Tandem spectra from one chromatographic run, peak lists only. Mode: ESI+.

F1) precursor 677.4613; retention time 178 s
188.1595   9
313.0621   9
325.2949   16
414.2652   9
532.0125   9
580.4894   23
597.5157   100
597.5720   18
598.5181   68
599.5159   21

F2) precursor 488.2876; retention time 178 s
317.9549   62
326.1340   73
334.2314   60
396.9141   61
414.2773   84
435.1453   61
470.2907   100
472.0865   59
486.2719   67
486.3010   80

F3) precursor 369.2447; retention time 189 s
163.0257   69
174.8461   81
221.1205   71
244.0705   69
294.1777   69
308.2216   66
324.8883   66
350.1841   88
366.2458   71
367.2357   100

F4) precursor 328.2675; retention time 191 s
105.0705   26
189.0861   28
202.1003   38
257.1527   39
258.1584   100
260.1635   27
285.2834   22
301.2648   41
326.2183   83
326.2571   74

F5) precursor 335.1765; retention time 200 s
146.0947   18
158.1103   18
209.1639   18
217.0783   24
257.1609   23
258.9065   18
295.2819   19
299.1976   24
317.2136   29
333.2313   100

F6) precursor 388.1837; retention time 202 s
271.0945   48
310.1286   68
324.1947   100
325.6562   54
351.0968   63
356.1721   50
369.0500   52
385.2340   73
386.1864   59
386.2667   55

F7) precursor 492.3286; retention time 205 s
65.0479   16
288.9203   16
337.1562   16
371.8926   16
419.7197   18
457.2708   17
461.3248   21
490.2447   21
490.3107   21
492.3353   100

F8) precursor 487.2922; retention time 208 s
252.9460   27
399.2357   28
437.2794   29
453.2940   26
455.2719   33
461.3209   57
469.2938   31
470.2964   36
485.3008   26
487.2971   100

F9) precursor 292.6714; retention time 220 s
109.0638   34
109.0992   29
239.1576   29
245.1482   34
254.1545   35
263.1576   33
269.9586   30
272.1641   63
284.1741   100
291.1099   27

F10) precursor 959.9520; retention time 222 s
144.0952   4
415.9276   5
473.8232   4
488.8365   3
489.3119   5
491.3325   100
492.3347   40
493.3373   11
797.5078   3
894.2119   3

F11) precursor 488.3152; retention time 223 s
259.1638   7
403.3212   12
421.3267   13
433.3456   12
451.3379   10
459.2748   13
461.3205   100
462.3257   10
477.2887   11
488.3218   64

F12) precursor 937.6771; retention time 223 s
163.1515   18
403.3188   74
404.3252   34
421.3288   34
433.3289   24
451.3416   100
452.3410   25
453.3469   21
469.3492   27
491.3341   35

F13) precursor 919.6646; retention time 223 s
392.1940   41
403.3203   57
421.3300   68
422.3422   92
451.3373   100
651.1456   43
672.2950   41
789.9816   83
790.9952   39
820.2122   44

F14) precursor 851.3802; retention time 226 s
326.1488   5
361.1631   6
372.0580   6
380.8431   5
437.1945   100
438.1957   31
439.2028   18
441.9773   6
491.3291   14
755.2000   5

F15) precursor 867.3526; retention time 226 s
403.2444   9
437.1895   15
453.1636   100
454.1733   30
455.1666   11
491.3356   16
535.1532   11
563.9148   9
665.9065   10
751.1961   9

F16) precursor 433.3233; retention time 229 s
123.1233   100
181.1364   61
226.9551   91
237.2195   85
262.0418   71
396.2924   75
399.3313   94
415.3311   89
417.3380   86
419.3042   80

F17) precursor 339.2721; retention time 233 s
176.0454   49
204.2193   48
261.1430   100
263.1708   49
287.1096   62
292.8987   52
295.6813   50
303.2308   63
315.1539   48
320.1662   59

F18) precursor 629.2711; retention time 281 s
147.0852   14
461.0667   13
510.3135   12
544.7448   12
555.1953   16
577.3742   12
584.2863   13
599.7535   12
611.1151   14
627.2880   100

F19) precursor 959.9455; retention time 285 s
346.1691   75
354.8436   98
756.7861   100
781.8312   77
870.3820   79
894.0397   86
895.4268   91
898.7174   95
929.8843   93
956.5406   75

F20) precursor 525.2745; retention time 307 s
407.2616   53
413.2701   88
414.8456   52
436.2544   62
437.2340   100
438.2407   61
495.2736   60
499.3358   57
507.2791   98
509.2786   52

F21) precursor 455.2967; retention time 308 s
105.0698   85
140.9542   81
149.0129   76
195.0358   82
229.1595   84
239.8754   100
347.2256   93
375.0313   75
428.3222   84
429.4186   84

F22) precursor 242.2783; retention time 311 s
141.0321   34
159.9753   35
162.9757   100
181.1202   34
198.1361   38
206.1182   38
216.9875   35
219.0319   38
223.1345   34
225.1399   35

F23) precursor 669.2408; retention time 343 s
135.0831   32
478.2215   35
523.1920   34
539.2191   39
553.2093   33
557.7915   40
568.2299   100
569.2310   42
570.2491   36
667.0877   29

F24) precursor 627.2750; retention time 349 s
175.1357   8
215.1415   7
235.1267   8
263.1286   7
300.2854   8
311.8767   8
440.8230   8
547.3515   10
561.2614   7
627.2823   100

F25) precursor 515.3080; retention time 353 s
135.0554   95
188.9194   77
315.1259   95
376.7137   84
419.1694   92
445.2342   100
467.7577   85
477.2365   85
511.2716   85
513.2626   82

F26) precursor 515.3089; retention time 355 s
197.0786   78
206.0325   89
236.1111   83
283.1644   89
350.0425   77
377.2161   86
498.0197   77
503.7793   86
505.7961   100
513.3019   80

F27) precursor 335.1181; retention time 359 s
158.9624   68
174.0311   68
274.1409   79
284.0927   69
285.0261   74
303.0335   100
304.1085   90
317.0082   78
332.3229   82
333.2504   78

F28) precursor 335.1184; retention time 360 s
115.9109   75
135.0045   79
172.0988   82
253.1234   78
256.3030   72
258.2752   76
258.9321   84
292.8954   78
315.2318   100
327.9446   74

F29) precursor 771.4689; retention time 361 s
188.0368   93
224.1494   80
239.1422   93
256.9056   82
390.8786   100
429.2823   82
597.1873   75
638.8878   82
645.7580   78
686.7492   80

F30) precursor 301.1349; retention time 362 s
96.9177   80
142.9056   81
156.0350   100
177.0956   81
219.0271   84
229.0420   81
234.2278   84
257.1993   78
257.8860   98
281.0082   84

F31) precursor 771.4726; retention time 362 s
135.0924   81
173.1370   74
217.0785   74
413.8565   89
643.3228   91
680.7385   88
685.2482   75
690.6669   77
696.2435   96
720.8781   100

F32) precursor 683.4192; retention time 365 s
276.2042   74
304.1986   100
523.7448   90
529.7859   76
530.2847   85
566.6065   82
589.8701   79
603.3311   76
621.7535   79
681.4755   90

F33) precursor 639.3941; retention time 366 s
133.0827   72
207.0565   74
292.9091   75
392.7894   85
392.8368   75
394.8314   75
519.8307   78
523.7952   80
530.7786   71
553.2881   100

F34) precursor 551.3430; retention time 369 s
135.0530   80
261.0213   80
266.1429   93
414.1924   84
415.1895   95
453.2789   91
505.4825   96
522.1702   100
537.3143   91
539.0134   86

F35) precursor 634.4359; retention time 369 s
92.0199   66
133.0895   84
215.0772   64
267.1731   64
288.2339   64
298.8970   63
544.6702   100
549.7451   66
554.2622   78
598.7642   64

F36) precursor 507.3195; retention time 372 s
155.0699   63
171.0613   58
188.1024   59
273.1533   59
274.0916   63
395.1876   61
421.2392   100
422.2272   68
465.8657   70
466.8586   58

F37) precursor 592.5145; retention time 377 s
223.1435   77
261.1983   79
366.8665   69
463.7460   73
481.9266   74
550.9174   81
551.1042   66
563.4280   79
573.4044   69
590.4266   100

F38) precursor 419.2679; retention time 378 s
306.2639   71
316.8413   68
321.3887   76
331.0222   78
376.0296   100
392.8678   70
400.2436   87
409.2086   68
417.2029   70
417.2774   68

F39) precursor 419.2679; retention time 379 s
243.1722   90
285.1040   86
313.3788   92
314.8780   88
358.0371   86
370.8449   88
371.1900   98
382.6699   100
397.7032   88
411.0384   95

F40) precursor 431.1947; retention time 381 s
158.0676   39
180.8843   45
226.9450   75
249.1992   49
302.0992   48
360.1871   45
369.2791   43
424.2041   54
429.2020   57
429.3140   100

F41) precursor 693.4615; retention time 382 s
158.9572   11
226.9478   11
320.1946   9
325.0314   9
326.1447   9
523.0343   9
554.8524   16
580.7992   9
690.5301   9
693.4719   100

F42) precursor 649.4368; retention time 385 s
105.0688   77
158.9600   79
163.1554   100
164.1076   86
351.3173   91
501.2497   84
554.7314   81
562.5072   82
569.0498   88
574.1031   89

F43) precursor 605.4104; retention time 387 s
226.9534   73
233.1962   78
294.0925   61
435.2880   100
453.2997   68
528.8136   64
529.3557   94
536.6691   63
599.8513   73
603.3768   77

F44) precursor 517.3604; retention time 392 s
130.0713   100
203.0804   74
209.8812   78
254.1598   80
288.0750   73
357.9208   77
451.5134   77
464.2385   78
486.3842   74
492.0852   72

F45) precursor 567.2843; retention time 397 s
231.1400   41
232.7890   42
252.1711   42
254.2772   42
409.8574   42
421.2429   100
435.2518   49
494.2616   99
564.3773   47
565.3610   89

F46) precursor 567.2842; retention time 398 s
407.2170   25
421.2369   100
422.2465   48
423.2437   29
479.2380   67
493.2648   35
494.2660   43
552.5332   37
565.2503   33
565.3686   64

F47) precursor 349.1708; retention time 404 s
135.0553   48
157.0534   52
233.8288   58
250.0485   55
274.8498   48
289.2620   58
308.2643   65
334.4097   57
347.1596   49
347.2121   100

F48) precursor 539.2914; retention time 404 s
399.7186   12
420.8416   14
421.2386   24
434.2362   13
435.2520   21
436.2554   39
494.2693   22
507.2740   16
524.2904   16
539.2991   100

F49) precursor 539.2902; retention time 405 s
421.2434   56
434.2480   34
435.2502   61
436.2500   34
451.2381   41
480.4854   37
498.4933   33
507.2751   100
508.2717   68
509.2813   38

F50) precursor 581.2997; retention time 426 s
421.2411   100
423.2397   58
433.2322   48
476.2497   55
479.2412   49
494.2649   79
507.2802   48
553.2787   62
562.5152   50
578.4194   47

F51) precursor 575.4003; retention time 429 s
206.1296   9
421.2380   13
433.6814   10
472.9029   10
481.0923   13
490.3697   10
527.8115   11
561.3086   10
573.8311   10
575.4088   100

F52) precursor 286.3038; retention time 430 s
125.0920   22
135.1154   23
141.1621   24
232.0245   23
254.1376   27
268.3016   29
279.8481   25
284.2604   25
284.2944   46
284.3301   100

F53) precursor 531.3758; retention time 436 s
282.8394   90
305.0046   94
388.2034   81
395.1873   72
401.2083   79
442.0773   96
478.2369   75
484.8011   82
492.5667   73
510.2773   100

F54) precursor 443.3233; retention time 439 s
140.0504   82
183.0430   89
227.1630   89
267.0688   84
300.8510   82
364.2669   100
391.7681   100
421.8423   93
440.3237   86
441.2449   82

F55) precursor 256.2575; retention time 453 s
134.1066   84
135.0532   78
178.1648   92
195.9057   76
214.9156   80
219.1805   80
230.9196   86
236.0012   90
236.9305   100
252.9560   84

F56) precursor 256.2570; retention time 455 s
115.0406   86
136.9309   76
178.9839   75
194.8887   86
204.1514   88
205.0112   78
209.1555   100
214.9111   76
224.0156   80
241.0546   98

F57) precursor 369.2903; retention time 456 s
160.0962   97
177.1671   74
276.8035   71
277.1745   91
302.9602   88
313.7565   100
326.6809   81
337.2184   98
356.2474   91
367.3088   88

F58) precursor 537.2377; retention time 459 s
264.2616   52
409.2368   54
416.7113   52
449.1982   64
474.7304   53
494.0693   51
498.4797   67
510.2650   100
518.4948   69
535.2322   71

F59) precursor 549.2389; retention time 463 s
133.0871   38
331.3048   43
410.0264   37
420.2276   49
448.2245   43
450.2313   47
491.8245   36
493.2488   52
504.2253   45
521.2560   100

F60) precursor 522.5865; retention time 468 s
188.9715   88
270.3154   83
311.2902   65
320.1488   73
353.2673   100
413.2576   83
477.7282   64
478.1547   69
480.4903   66
504.3335   71

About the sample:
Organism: Cyanobacteria
Instrument: maXis
Preparation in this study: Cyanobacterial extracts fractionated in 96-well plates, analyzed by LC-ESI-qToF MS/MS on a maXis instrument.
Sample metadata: method: LC-ESI-qToF MS/MS, maXis
Study: Cyanobacteria
Accession: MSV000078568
